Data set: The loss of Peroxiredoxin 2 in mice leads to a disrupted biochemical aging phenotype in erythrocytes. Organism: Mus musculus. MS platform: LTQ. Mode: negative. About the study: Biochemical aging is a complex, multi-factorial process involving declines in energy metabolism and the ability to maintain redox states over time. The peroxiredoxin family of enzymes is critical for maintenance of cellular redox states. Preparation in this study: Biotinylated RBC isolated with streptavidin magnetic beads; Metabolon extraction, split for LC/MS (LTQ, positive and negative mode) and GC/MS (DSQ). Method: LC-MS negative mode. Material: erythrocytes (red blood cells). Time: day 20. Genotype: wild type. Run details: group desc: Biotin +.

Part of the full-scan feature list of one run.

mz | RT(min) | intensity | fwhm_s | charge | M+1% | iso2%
611.8 | 5.71 | 3.7e3 | 6 | - | - | -
598.2 | 5.71 | 3.5e3 | 3 | - | - | -
804.6 | 5.72 | 1.1e4 | 8 | - | - | -
888.3 | 5.72 | 9.6e3 | 4 | 1 | 85 | -
300.4 | 5.72 | 9.1e3 | 2 | - | - | -
747.7 | 5.72 | 7.9e3 | 6 | - | - | -
483.5 | 5.72 | 7.7e3 | 3 | - | - | -
422.4 | 5.72 | 7.5e3 | 3 | - | - | -
474.4 | 5.72 | 7.3e3 | 11 | - | - | -
386.5 | 5.72 | 7.0e3 | 3 | - | - | -
471.5 | 5.72 | 6.9e3 | 4 | - | - | -
174.1 | 5.72 | 6.6e3 | 7 | - | - | -
489.1 | 5.72 | 6.2e3 | 4 | - | - | -
389.0 | 5.72 | 6.0e3 | 5 | - | - | -
652.8 | 5.72 | 5.9e3 | 3 | - | - | -
234.3 | 5.72 | 5.8e3 | 12 | - | - | -
693.0 | 5.72 | 5.1e3 | 3 | - | - | -
782.5 | 5.72 | 5.0e3 | 5 | - | - | -
472.4 | 5.72 | 3.5e3 | 3 | - | - | -
423.4 | 5.72 | 1.4e4 | 13 | - | - | -
393.5 | 5.72 | 9.2e3 | 2 | - | - | -
230.2 | 5.72 | 9.1e3 | 7 | - | - | -
397.5 | 5.72 | 7.7e3 | 6 | - | - | -
694.5 | 5.72 | 6.9e3 | 6 | - | - | -
818.5 | 5.72 | 6.5e3 | 2 | - | - | -
385.5 | 5.72 | 6.1e3 | 7 | - | - | -
235.3 | 5.72 | 5.9e3 | 7 | - | - | -
477.5 | 5.72 | 5.8e3 | 7 | - | - | -
696.6 | 5.72 | 4.3e3 | 6 | - | - | -
433.5 | 5.72 | 3.2e3 | 2 | - | - | -
188.2 | 5.73 | 7.0e3 | 8 | - | - | -
192.2 | 5.73 | 6.7e3 | 23 | - | - | -
323.5 | 5.73 | 5.3e3 | 6 | - | - | -
709.6 | 5.73 | 4.6e3 | 5 | - | - | -
462.5 | 5.73 | 4.1e3 | 5 | - | - | -
292.2 | 5.73 | 4.1e3 | 8 | - | - | -
807.5 | 5.73 | 1.4e4 | 4 | - | - | -
848.3 | 5.73 | 1.1e4 | 4 | - | - | -
689.4 | 5.73 | 9.9e3 | 3 | - | - | -
846.4 | 5.73 | 9.5e3 | 8 | - | - | -
884.2 | 5.73 | 9.1e3 | 10 | 1 | 88 | -
838.3 | 5.73 | 7.6e3 | 8 | - | - | -
371.5 | 5.73 | 7.6e3 | 3 | - | - | -
618.8 | 5.73 | 6.7e3 | 2 | - | - | -
110.3 | 5.73 | 4.7e3 | 6 | - | - | -
307.3 | 5.73 | 4.1e3 | 7 | - | - | -
238.3 | 5.73 | 3.6e3 | 4 | - | - | -
827.6 | 5.73 | 3.5e3 | 4 | - | - | -
587.6 | 5.73 | 2.9e3 | 2 | - | - | -
604.6 | 5.74 | 1.1e4 | 3 | - | - | -
420.2 | 5.74 | 8.1e3 | 5 | - | - | -
314.3 | 5.74 | 7.6e3 | 3 | - | - | -
650.8 | 5.74 | 7.2e3 | 8 | - | - | -
617.7 | 5.74 | 6.8e3 | 5 | - | - | -
425.4 | 5.74 | 6.0e3 | 7 | - | - | -
466.1 | 5.74 | 5.9e3 | 3 | - | - | -
391.3 | 5.74 | 5.7e3 | 4 | - | - | -
260.1 | 5.74 | 3.9e3 | 3 | - | - | -
534.6 | 5.74 | 3.6e3 | 4 | - | - | -
407.2 | 5.75 | 1.3e4 | 4 | - | - | -
794.5 | 5.75 | 1.3e4 | 5 | - | - | -
605.5 | 5.75 | 7.9e3 | 4 | - | - | -
747.5 | 5.75 | 7.7e3 | 9 | - | - | -
883.2 | 5.75 | 7.4e3 | 9 | - | - | -
743.5 | 5.75 | 6.4e3 | 6 | - | - | -
529.3 | 5.75 | 6.3e3 | 3 | - | - | -
421.2 | 5.75 | 6.1e3 | 2 | - | - | -
376.5 | 5.75 | 3.8e3 | 4 | - | - | -
306.3 | 5.75 | 2.8e3 | 4 | - | - | -
657.3 | 5.75 | 2.5e3 | 2 | - | - | -
518.6 | 5.76 | 1.1e4 | 9 | - | - | -
343.2 | 5.76 | 1.0e4 | 9 | - | - | -
298.4 | 5.76 | 9.9e3 | 8 | - | - | -
393.1 | 5.76 | 8.6e3 | 5 | - | - | -
639.7 | 5.76 | 8.1e3 | 2 | - | - | -
436.4 | 5.76 | 6.9e3 | 2 | - | - | -
709.1 | 5.76 | 6.6e3 | 7 | - | - | -
450.5 | 5.76 | 5.5e3 | 3 | - | - | -
508.8 | 5.76 | 5.0e3 | 3 | - | - | -
422.5 | 5.76 | 4.9e3 | 4 | - | - | -
692.5 | 5.76 | 4.3e3 | 2 | - | - | -
493.5 | 5.76 | 4.3e3 | 5 | - | - | -
687.4 | 5.76 | 3.0e3 | 4 | - | - | -
561.6 | 5.76 | 1.3e4 | 8 | - | - | -
359.3 | 5.76 | 1.2e4 | 13 | - | - | -
497.7 | 5.76 | 1.2e4 | 2 | 1 | 43 | -
628.3 | 5.76 | 9.0e3 | 6 | - | - | -
817.4 | 5.76 | 8.1e3 | 10 | - | - | -
904.8 | 5.76 | 7.5e3 | 4 | 1 | 54 | -
633.8 | 5.76 | 6.7e3 | 6 | - | - | -
275.1 | 5.76 | 5.8e3 | 25 | - | - | -
849.4 | 5.76 | 4.5e3 | 6 | - | - | -
570.2 | 5.76 | 3.3e3 | 3 | - | - | -
609.6 | 5.76 | 3.1e3 | 4 | - | - | -
486.5 | 5.76 | 2.7e3 | 3 | - | - | -
593.9 | 5.77 | 1.2e4 | 5 | - | - | -
375.2 | 5.77 | 7.2e3 | 15 | - | - | -
389.4 | 5.77 | 3.8e3 | 4 | - | - | -
373.2 | 5.78 | 1.4e4 | 7 | - | - | -
236.2 | 5.78 | 1.1e4 | 8 | - | - | -
745.4 | 5.78 | 1.1e4 | 3 | - | - | -
690.6 | 5.78 | 9.9e3 | 3 | - | - | -
520.4 | 5.78 | 4.0e3 | 4 | - | - | -
556.0 | 5.78 | 3.9e3 | 2 | - | - | -
274.8 | 5.78 | 3.2e3 | 4 | - | - | -
389.1 | 5.78 | 2.8e3 | 2 | - | - | -
398.3 | 5.78 | 1.1e4 | 2 | - | - | -
818.2 | 5.78 | 1.1e4 | 2 | - | - | -
237.2 | 5.78 | 8.1e3 | 6 | - | - | -
666.6 | 5.78 | 7.9e3 | 5 | 1 | 62 | -
414.9 | 5.78 | 7.6e3 | 6 | - | - | -
622.7 | 5.78 | 7.6e3 | 12 | - | - | -
203.1 | 5.78 | 6.5e3 | 4 | - | - | -
511.2 | 5.78 | 5.5e3 | 4 | - | - | -
629.3 | 5.78 | 4.7e3 | 6 | - | - | -
744.6 | 5.78 | 4.5e3 | 13 | - | - | -
494.4 | 5.78 | 4.3e3 | 3 | - | - | -
823.2 | 5.78 | 3.9e3 | 6 | - | - | -
438.5 | 5.78 | 3.8e3 | 7 | - | - | -
266.5 | 5.78 | 3.7e3 | 9 | - | - | -
444.3 | 5.79 | 1.4e4 | 4 | - | - | -
843.2 | 5.79 | 1.3e4 | 3 | - | - | -
180.1 | 5.79 | 1.2e4 | 6 | - | - | -
280.6 | 5.79 | 1.2e4 | 5 | - | - | -
197.4 | 5.79 | 8.8e3 | 5 | - | - | -
562.5 | 5.79 | 6.4e3 | 10 | - | - | -
510.3 | 5.79 | 6.3e3 | 2 | - | - | -
885.7 | 5.79 | 6.2e3 | 2 | - | - | -
826.3 | 5.79 | 5.8e3 | 7 | 1 | 76 | -
709.9 | 5.79 | 5.7e3 | 2 | - | - | -
541.6 | 5.79 | 5.4e3 | 3 | - | - | -
521.7 | 5.79 | 3.7e3 | 5 | - | - | -
458.6 | 5.79 | 3.2e3 | 3 | - | - | -
636.7 | 5.80 | 1.0e4 | 6 | - | - | -
816.2 | 5.80 | 1.0e4 | 10 | - | - | -
507.3 | 5.80 | 9.0e3 | 6 | - | - | -
694.9 | 5.80 | 8.6e3 | 3 | 1 | 60 | -
837.5 | 5.80 | 7.0e3 | 3 | - | - | -
467.4 | 5.80 | 7.0e3 | 3 | - | - | -
358.5 | 5.80 | 5.3e3 | 4 | - | - | -
288.4 | 5.80 | 5.1e3 | 2 | - | - | -
732.6 | 5.80 | 4.8e3 | 6 | - | - | -
652.9 | 5.80 | 4.3e3 | 5 | - | - | -
499.6 | 5.80 | 4.2e3 | 2 | - | - | -
839.5 | 5.80 | 3.5e3 | 4 | - | - | -
630.7 | 5.80 | 3.3e3 | 3 | - | - | -
387.1 | 5.80 | 3.2e3 | 2 | - | - | -
383.4 | 5.80 | 9.4e3 | 3 | - | - | -
382.6 | 5.80 | 6.7e3 | 6 | - | - | -
482.4 | 5.80 | 6.0e3 | 13 | - | - | -
240.2 | 5.80 | 5.3e3 | 8 | - | - | -
707.7 | 5.80 | 5.3e3 | 12 | - | - | -
472.9 | 5.80 | 5.1e3 | 3 | - | - | -
567.7 | 5.80 | 4.1e3 | 3 | - | - | -
528.4 | 5.81 | 1.2e4 | 3 | - | - | -
676.6 | 5.81 | 1.1e4 | 3 | 1 | 60 | -
658.8 | 5.81 | 1.0e4 | 11 | - | - | -
689.7 | 5.81 | 1.0e4 | 4 | - | - | -
803.6 | 5.81 | 7.5e3 | 5 | - | - | -
848.6 | 5.81 | 6.5e3 | 3 | - | - | -
604.0 | 5.81 | 6.4e3 | 4 | - | - | -
360.4 | 5.81 | 6.0e3 | 10 | - | - | -
613.5 | 5.81 | 5.4e3 | 2 | - | - | -
440.4 | 5.81 | 4.7e3 | 8 | - | - | -
504.6 | 5.81 | 4.3e3 | 5 | - | - | -
705.7 | 5.81 | 3.3e3 | 3 | - | - | -
861.7 | 5.82 | 1.3e4 | 3 | - | - | -
497.2 | 5.82 | 1.1e4 | 3 | - | - | -
720.5 | 5.82 | 1.0e4 | 3 | - | - | -
340.5 | 5.82 | 1.0e4 | 3 | - | - | -
267.3 | 5.82 | 9.6e3 | 4 | - | - | -
706.7 | 5.82 | 5.5e3 | 9 | - | - | -
534.4 | 5.82 | 3.9e3 | 3 | - | - | -
428.2 | 5.82 | 3.6e3 | 3 | - | - | -
532.5 | 5.82 | 3.0e3 | 4 | - | - | -
169.2 | 5.82 | 1.2e4 | 12 | - | - | -
400.7 | 5.82 | 1.2e4 | 5 | - | - | -
659.7 | 5.82 | 1.1e4 | 6 | - | - | -
142.2 | 5.82 | 8.6e3 | 5 | - | - | -
889.0 | 5.82 | 6.6e3 | 4 | - | - | -
421.4 | 5.82 | 6.3e3 | 6 | - | - | -
126.2 | 5.82 | 5.9e3 | 5 | - | - | -
558.2 | 5.82 | 5.8e3 | 2 | - | - | -
376.3 | 5.82 | 5.6e3 | 2 | - | - | -
260.3 | 5.82 | 4.0e3 | 8 | - | - | -
655.2 | 5.82 | 2.8e3 | 3 | - | - | -
442.6 | 5.83 | 9.5e3 | 8 | - | - | -
690.4 | 5.83 | 9.4e3 | 3 | - | - | -
813.5 | 5.83 | 8.6e3 | 8 | - | - | -
451.4 | 5.83 | 6.2e3 | 3 | - | - | -
737.5 | 5.83 | 5.2e3 | 7 | - | - | -
784.4 | 5.83 | 5.0e3 | 2 | - | - | -
752.5 | 5.83 | 4.5e3 | 7 | - | - | -
697.8 | 5.83 | 4.1e3 | 6 | - | - | -
846.6 | 5.84 | 8.3e3 | 3 | - | - | -
323.3 | 5.84 | 5.6e3 | 14 | - | - | -
433.5 | 5.84 | 4.7e3 | 8 | - | - | -
901.2 | 5.84 | 4.6e3 | 4 | - | - | -
708.4 | 5.84 | 3.0e3 | 2 | - | - | -
594.0 | 5.84 | 1.4e4 | 2 | - | - | -
